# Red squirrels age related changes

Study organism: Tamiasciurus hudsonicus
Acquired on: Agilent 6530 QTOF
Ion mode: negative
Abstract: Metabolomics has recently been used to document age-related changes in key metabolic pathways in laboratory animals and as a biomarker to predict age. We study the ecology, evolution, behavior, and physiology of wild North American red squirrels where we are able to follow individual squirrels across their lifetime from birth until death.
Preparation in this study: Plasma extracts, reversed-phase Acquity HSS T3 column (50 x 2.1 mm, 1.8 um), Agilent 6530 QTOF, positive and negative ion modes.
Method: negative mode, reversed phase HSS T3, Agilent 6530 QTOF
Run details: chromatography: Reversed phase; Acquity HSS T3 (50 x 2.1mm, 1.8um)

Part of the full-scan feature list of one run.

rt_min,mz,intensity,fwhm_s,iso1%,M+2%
10.12,651.281,1.8e3,5,70,-
10.13,615.306,7.0e3,5,70,-
10.13,638.308,1.5e3,5,60,-
10.14,633.296,6.1e3,5,68,-
10.16,663.299,2.0e3,5,32,-
10.16,256.955,1.6e3,9,-,-
10.19,189.113,7.8e3,5,11,-
10.29,242.947,1.5e3,12,-,-
10.31,902.452,4.4e3,7,54,17
10.31,145.087,2.0e3,6,-,-
10.31,181.087,2.3e3,4,-,-
10.36,193.050,2.1e3,6,-,-
10.38,962.433,2.4e3,4,52,24
10.41,140.986,3.2e3,543,-,-
10.43,242.945,1.7e3,25,-,-
10.45,758.330,1.6e3,5,65,-
10.46,757.831,2.2e3,4,73,-
10.51,612.746,2.1e3,4,51,-
10.56,425.146,1.4e3,5,-,-
10.58,269.150,4.2e3,6,18,-
10.59,519.151,1.5e3,5,-,-
10.60,188.071,2.4e3,5,-,-
10.60,215.036,2.3e3,33,-,-
10.65,203.128,2.2e3,5,-,-
10.69,604.317,2.5e3,5,74,-
10.75,169.123,1.9e3,5,-,-
10.77,213.113,1.6e3,5,-,-
10.79,178.977,2.7e3,406,-,-
10.79,294.112,1.9e3,7,36,-
10.79,589.233,1.6e3,8,45,-
10.81,785.814,4.9e3,4,96,-
10.81,317.114,3.4e3,5,28,-
10.83,487.306,1.6e3,7,38,51
10.90,259.027,2.2e3,12,-,-
10.93,926.372,3.0e3,4,44,26
10.94,209.078,3.8e3,5,-,-
11.01,411.130,2.1e3,16,-,-
11.01,775.315,3.9e3,5,86,-
11.02,688.785,2.0e3,5,67,-
11.11,389.091,2.3e3,8,23,-
